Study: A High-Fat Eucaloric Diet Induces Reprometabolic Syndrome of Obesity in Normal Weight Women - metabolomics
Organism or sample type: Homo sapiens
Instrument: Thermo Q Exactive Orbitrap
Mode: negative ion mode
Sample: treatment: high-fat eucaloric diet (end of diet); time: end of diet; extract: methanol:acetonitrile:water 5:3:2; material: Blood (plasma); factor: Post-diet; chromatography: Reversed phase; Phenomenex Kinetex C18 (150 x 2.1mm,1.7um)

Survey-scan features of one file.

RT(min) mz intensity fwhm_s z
2.37 347.263 6.9e4 8 -
2.37 87.019 6.7e4 15 -
2.37 163.098 6.5e4 5 -
2.37 461.328 6.4e4 2 -
2.37 173.065 5.6e4 2 -
2.37 765.551 5.3e4 3 -
2.37 781.520 5.1e4 4 -
2.38 147.030 2.0e5 12 -
2.38 162.030 5.7e4 14 -
2.38 327.255 5.3e4 2 -
2.38 85.028 5.3e4 2 -
2.38 222.125 4.9e4 3 -
2.39 100.998 3.2e5 7 -
2.39 297.047 8.8e4 1 -
2.39 481.354 8.4e4 3 -
2.40 81.044 2.3e5 20 -
2.40 110.071 1.7e5 1 -
2.40 112.050 1.5e5 15 -
2.40 361.278 1.4e5 29 -
2.40 232.084 8.1e4 23 -
2.40 113.071 7.3e4 5 -
2.40 208.063 6.4e4 2 -
2.40 126.030 5.9e4 3 -
2.40 214.189 4.4e4 2 -
2.41 104.024 4.0e5 6 -
2.41 80.024 3.9e5 7 -
2.41 607.444 2.9e5 2 1
2.41 267.158 2.3e5 2 -
2.41 66.008 1.9e5 6 -
2.41 463.344 1.4e5 5 -
2.41 535.407 1.0e5 22 -
2.41 281.174 1.0e5 1 -
2.41 527.201 7.0e4 6 -
2.41 97.003 6.7e4 7 -
2.41 340.204 5.9e4 4 -
2.41 375.274 5.2e4 4 -
2.41 275.202 3.3e5 2 -
2.42 219.088 1.3e5 4 -
2.42 293.212 8.4e4 1 -
2.42 528.256 6.6e4 17 -
2.42 867.589 6.5e4 3 -
2.43 156.056 4.8e5 8 -
2.43 237.089 4.8e5 5 -
2.43 142.040 4.7e5 2 -
2.43 119.060 4.6e5 6 -
2.43 239.105 4.5e5 5 -
2.43 162.078 4.5e5 6 -
2.43 158.071 4.3e5 7 -
2.43 201.089 4.2e5 7 -
2.43 169.051 4.2e5 5 -
2.43 252.100 4.1e5 5 -
2.43 211.073 4.1e5 5 -
2.43 155.035 4.0e5 5 -
2.43 190.073 3.8e5 9 -
2.43 187.062 3.8e5 9 -
2.43 146.035 3.8e5 9 -
2.43 216.089 3.7e5 9 -
2.43 525.202 3.6e5 24 1
2.43 196.062 3.4e5 6 -
2.43 148.062 3.4e5 6 -
2.43 204.089 3.3e5 1 -
2.43 224.094 3.2e5 5 -
2.43 251.105 3.2e5 2 -
2.43 215.105 3.2e5 4 -
2.43 191.093 3.1e5 6 -
2.43 266.116 3.0e5 4 -
2.43 143.035 3.0e5 6 -
2.43 160.051 3.0e5 11 -
2.43 134.059 3.0e5 6 -
2.43 173.046 3.0e5 11 -
2.43 135.055 2.9e5 5 -
2.43 149.082 2.8e5 5 -
2.43 203.093 2.8e5 5 -
2.43 122.071 2.8e5 2 -
2.43 67.029 2.8e5 5 -
2.43 176.093 2.8e5 2 -
2.43 223.073 2.7e5 2 -
2.43 178.061 2.7e5 11 -
2.43 214.109 2.7e5 5 -
2.43 197.083 2.6e5 4 -
2.43 240.100 2.6e5 3 -
2.43 115.029 2.6e5 5 -
2.43 187.098 2.5e5 2 -
2.43 228.089 2.5e5 7 -
2.43 201.078 2.5e5 5 -
2.43 243.100 2.3e5 6 -
2.43 175.098 2.2e5 2 -
2.43 182.046 2.2e5 3 -
2.43 253.121 2.2e5 2 -
2.43 229.084 2.1e5 5 -
2.43 264.101 2.1e5 4 -
2.43 241.121 2.1e5 3 -
2.43 146.046 2.1e5 11 -
2.43 226.110 2.0e5 5 -
2.43 492.282 2.0e5 16 -
2.43 779.519 2.0e5 16 1
2.43 176.082 2.0e5 2 -
2.43 151.061 2.0e5 5 -
2.43 180.077 2.0e5 7 -
2.43 280.132 1.9e5 3 -
2.43 278.116 1.9e5 5 -
2.43 170.046 1.9e5 9 -
2.43 119.035 1.9e5 7 -
2.43 254.116 1.8e5 4 -
2.43 129.045 1.8e5 2 -
2.43 123.066 1.7e5 5 -
2.43 202.109 1.7e5 6 -
2.43 241.084 1.7e5 6 -
2.43 535.274 1.7e5 22 -
2.43 163.098 1.7e5 1 -
2.43 238.085 1.7e5 2 -
2.43 170.072 1.6e5 6 -
2.43 200.057 1.5e5 6 -
2.43 257.116 1.5e5 2 -
2.43 195.067 1.4e5 2 -
2.43 226.073 1.4e5 1 -
2.43 152.082 1.4e5 4 -
2.43 242.105 1.3e5 7 -
2.43 269.116 1.3e5 5 -
2.43 456.271 1.3e5 24 -
2.43 217.084 1.3e5 3 -
2.43 179.093 1.3e5 5 -
2.43 189.089 1.3e5 7 -
2.43 279.112 1.2e5 18 -
2.43 185.057 1.2e5 3 -
2.43 389.258 1.2e5 23 -
2.43 292.132 1.2e5 6 -
2.43 231.100 1.2e5 12 -
2.43 293.127 1.2e5 7 -
2.43 217.073 1.2e5 11 -
2.43 265.121 1.2e5 6 -
2.43 229.121 1.1e5 12 -
2.43 268.132 1.1e5 8 -
2.43 249.089 1.1e5 8 -
2.43 305.127 1.1e5 6 -
2.43 192.088 1.1e5 6 -
2.43 242.116 1.0e5 16 -
2.43 244.084 1.0e5 4 -
2.43 446.242 1.0e5 22 -
2.43 137.054 9.8e4 5 -
2.43 468.235 9.5e4 25 -
2.43 197.057 9.3e4 18 -
2.43 513.238 9.3e4 26 -
2.43 281.127 9.2e4 3 -
2.43 203.104 9.1e4 6 -
2.43 154.040 9.1e4 6 -
2.43 164.057 9.0e4 5 -
2.43 276.101 8.7e4 6 -
2.43 139.061 8.3e4 5 -
2.43 94.028 7.9e4 10 -
2.43 246.100 7.9e4 11 -
2.43 347.263 7.9e4 17 -
2.43 231.089 7.8e4 9 -
2.43 125.071 7.8e4 7 -
2.43 291.111 7.7e4 4 -
2.43 227.069 6.9e4 3 -
2.43 444.245 2.7e5 19 -
2.43 555.482 2.3e5 2 -
2.43 509.261 1.9e5 19 -
2.43 633.459 1.5e5 2 -
2.43 377.274 1.1e5 21 -
2.43 545.210 7.3e4 13 -
2.43 373.278 6.7e4 4 -
2.44 299.202 3.6e5 2 -
2.44 267.100 9.4e4 5 -
2.44 341.270 8.3e4 5 -
2.44 253.084 6.9e4 3 -
2.44 527.254 1.6e5 20 -
2.44 745.559 5.2e4 7 -
2.45 299.259 3.6e5 4 -
2.45 472.261 6.6e4 6 -
2.45 781.519 6.3e4 6 -
2.45 587.239 5.5e4 4 -
2.46 165.040 2.9e5 2 -
2.46 230.105 1.8e5 11 -
2.46 223.028 1.7e5 2 -
2.46 240.059 1.3e5 2 -
2.46 282.111 8.5e4 16 -
2.46 213.078 6.8e4 9 -
2.46 185.046 6.7e4 3 -
2.46 221.104 5.9e4 3 -
2.46 135.944 5.4e4 7 -
2.46 471.264 3.2e5 18 -
2.46 521.259 1.8e5 22 -
2.46 483.370 1.0e5 3 -
2.46 510.263 8.8e4 4 -
2.46 417.303 8.0e4 5 -
2.46 158.975 6.0e4 2 -
2.47 178.073 7.0e4 11 -
2.48 457.354 5.8e4 1 -
2.48 474.389 5.6e4 8 -
2.48 123.030 6.0e4 6 -
2.49 251.202 4.4e5 2 1
2.49 106.036 1.7e5 3 -
2.50 126.030 5.0e4 3 -
2.50 141.029 3.9e4 3 -
2.51 431.318 7.1e4 4 -
2.51 698.287 7.7e4 1 -
2.52 169.061 6.1e4 5 -
2.52 106.043 2.3e5 3 -
2.52 106.036 1.8e5 6 -
2.52 465.359 1.7e5 3 -
2.52 517.390 1.0e5 3 -
2.52 437.328 1.0e5 4 -
2.52 441.359 9.1e4 1 -
2.52 493.284 6.3e4 12 -
2.52 125.071 5.5e4 5 -
2.52 536.277 5.1e4 4 -
2.53 271.228 1.9e5 9 -
2.53 521.395 8.8e4 2 -
2.53 124.058 6.7e4 4 -
2.53 174.041 5.2e4 7 -
2.53 607.514 4.3e5 2 1
2.53 685.491 2.7e5 2 1
2.53 345.205 2.3e5 2 -
2.53 323.223 2.2e5 2 -
2.53 359.221 9.0e4 2 -
2.53 451.343 6.7e4 3 -
2.53 467.374 6.5e4 6 -
2.53 483.370 5.9e4 2 -
2.54 735.506 7.1e4 1 -
2.54 527.202 5.0e4 4 -
2.54 445.239 3.7e5 22 -
2.54 657.530 1.3e5 1 -
2.54 481.303 1.1e5 21 -
2.54 387.294 9.0e4 36 -
2.54 373.206 8.7e4 2 -
2.54 395.220 7.8e4 1 -
2.54 671.297 6.4e4 6 -
2.54 194.988 5.3e4 4 -
2.55 239.202 3.7e5 3 -
2.55 171.102 2.6e5 3 -
2.55 145.059 9.8e4 16 -
2.55 201.097 8.2e4 6 -
2.55 246.100 8.0e4 5 -
2.55 509.385 7.2e4 2 -
2.55 126.030 6.8e4 7 -
2.55 162.030 5.3e4 2 -
2.55 375.274 9.7e4 12 -
2.55 510.263 6.3e4 6 -
2.55 93.824 4.9e4 7 -
2.55 87.019 4.6e4 2 -
2.56 313.239 1.3e5 4 -
2.56 587.340 8.9e4 20 -
2.56 551.363 8.4e4 24 -
2.56 489.359 7.2e4 5 -
2.56 174.886 6.0e4 3 -
2.56 142.019 5.7e4 2 -
2.57 214.092 7.8e4 3 -
2.57 267.100 7.3e4 4 -
2.57 285.244 6.8e4 3 -
2.57 765.553 5.0e4 3 -
2.57 96.066 4.6e4 6 -
2.57 752.561 4.2e4 3 -
2.58 100.998 2.7e5 3 -
2.58 281.249 1.7e5 12 -
2.58 617.483 8.6e4 30 -
2.58 495.318 7.8e4 17 -
2.58 373.278 6.7e4 8 -
2.58 831.676 6.6e4 4 -
2.58 375.262 5.8e4 6 -
2.58 615.361 5.7e4 3 -
2.58 716.525 5.4e4 3 -
2.58 805.581 5.0e4 3 -
2.58 451.326 4.3e4 3 -
2.58 579.358 2.6e5 20 -
2.58 443.317 1.0e5 5 -
2.58 240.089 7.9e4 3 -
2.58 215.094 7.2e4 4 -
2.58 372.294 4.7e4 3 -
2.59 311.296 2.5e5 4 1
2.59 413.291 2.1e5 2 -
2.59 265.218 1.0e5 2 -
2.59 399.275 1.0e5 2 -
2.59 242.105 9.7e4 5 -
2.59 305.127 8.5e4 6 -
2.59 205.966 8.2e4 15 -
2.59 292.132 7.9e4 4 -
2.59 137.054 7.5e4 2 -
2.59 207.088 7.4e4 13 -
2.59 119.048 7.2e4 6 -
2.59 418.344 6.9e4 6 -
2.59 421.300 5.8e4 7 -
2.59 218.068 5.5e4 4 -
2.59 84.020 5.4e4 4 -
2.59 129.029 5.1e4 3 -
2.59 129.975 1.0e5 35 -
2.60 94.040 2.8e5 4 -
2.60 228.100 1.2e5 8 -
2.60 226.073 1.0e5 4 -
2.60 179.093 9.5e4 7 -
2.60 217.073 9.2e4 12 -
2.60 173.065 8.5e4 10 -
2.60 270.111 8.3e4 4 -
2.60 231.089 7.7e4 6 -
2.60 177.041 7.7e4 6 -
2.60 215.068 7.6e4 5 -
2.60 208.062 6.8e4 4 -
2.60 250.085 6.4e4 4 -
2.60 190.109 6.4e4 4 -
2.60 135.038 5.9e4 8 -
2.60 168.077 5.2e4 3 -
2.60 840.534 4.8e4 3 -
2.60 184.062 4.1e5 4 -
2.60 156.056 3.2e5 4 -
2.60 161.046 3.0e5 4 -
2.60 143.035 2.4e5 6 -
2.60 196.062 2.2e5 4 -
2.60 195.067 9.0e4 5 -
2.60 97.003 8.1e4 17 -
2.60 162.086 6.9e4 5 -
2.61 213.078 7.7e4 6 -
2.61 340.204 6.2e4 7 -
2.61 389.331 1.3e5 9 -
2.61 585.529 7.6e4 6 -
2.61 84.020 5.7e4 4 -
2.62 785.671 7.2e4 13 -
2.63 371.221 2.3e5 2 -
2.63 399.221 7.6e4 1 -
2.63 385.237 6.9e4 1 -
2.63 349.239 5.7e4 1 -
2.63 105.018 4.6e4 2 -
2.63 295.189 4.5e5 2 1
2.63 635.475 4.4e5 2 1
2.63 633.529 4.2e5 2 1
2.63 309.205 2.1e5 2 -
2.63 711.507 1.8e5 2 1
2.63 389.283 1.6e5 11 -
2.63 353.343 1.0e5 2 -
2.63 433.333 8.2e4 2 -
2.63 419.317 7.7e4 4 -
2.63 287.223 7.6e4 2 -
2.63 174.886 7.5e4 2 -
2.63 877.581 7.3e4 9 -
2.63 615.362 6.4e4 3 -
2.63 392.320 6.2e4 2 -
2.63 885.550 5.3e4 3 -
2.64 273.207 3.1e5 2 -
2.64 323.190 1.8e5 2 -
2.64 162.030 5.9e4 6 -
2.64 124.014 5.4e4 5 -
2.65 113.071 6.2e4 4 -
2.65 106.036 1.7e5 4 -
2.65 116.923 1.4e5 11 -
2.66 210.078 4.2e5 4 -
2.66 183.067 3.7e5 4 -
2.66 201.089 2.9e5 5 -
2.66 204.089 2.7e5 5 -
2.66 174.066 1.6e5 10 -
2.66 215.093 9.8e4 4 -
2.66 276.100 8.9e4 7 -
2.66 249.089 8.8e4 11 -
2.66 201.097 8.5e4 4 -
2.66 147.075 7.6e4 9 -
2.66 248.080 7.5e4 3 -
2.66 267.100 7.2e4 4 -
2.66 185.046 7.0e4 9 -
2.66 282.111 6.5e4 3 -
2.66 164.057 6.3e4 2 -
2.66 218.068 5.8e4 2 -
2.66 230.068 5.5e4 3 -
2.66 203.105 5.2e4 4 -
2.66 661.491 4.6e5 2 1
2.66 119.060 3.1e5 3 -
2.66 252.101 2.9e5 3 -
2.66 335.221 2.5e5 2 -
2.66 115.029 2.1e5 3 -
2.66 230.105 1.8e5 4 -
2.66 507.442 1.4e5 1 -
2.66 511.401 1.2e5 2 -
2.66 727.611 1.0e5 2 -
2.66 293.127 9.4e4 4 -
2.66 313.239 9.4e4 2 -
2.66 338.195 9.3e4 2 -
2.66 393.135 9.3e4 2 -
2.66 147.055 8.7e4 9 -
2.66 226.073 8.1e4 4 -
2.66 742.540 7.6e4 12 -
2.66 240.089 6.8e4 2 -
2.67 349.205 3.4e5 2 1
2.67 137.054 9.9e4 4 -
2.67 84.020 5.7e4 4 -
2.67 174.041 5.3e4 3 -
2.68 239.060 2.5e5 3 -
2.68 313.079 9.3e4 4 -
2.69 439.343 9.8e4 3 -
2.70 107.037 4.3e5 5 -
2.70 158.046 4.1e5 4 -
2.70 239.105 4.0e5 2 -
2.70 160.062 3.8e5 4 -
2.70 80.024 3.7e5 1 -
2.70 202.073 3.7e5 5 -
2.70 142.040 3.5e5 4 -
2.70 216.089 3.3e5 5 -
2.70 237.089 3.2e5 9 -
2.70 133.059 2.9e5 4 -
2.70 257.116 1.4e5 3 -
2.70 201.906 1.3e5 24 -
2.70 199.081 1.1e5 10 -
2.70 291.112 9.5e4 4 -
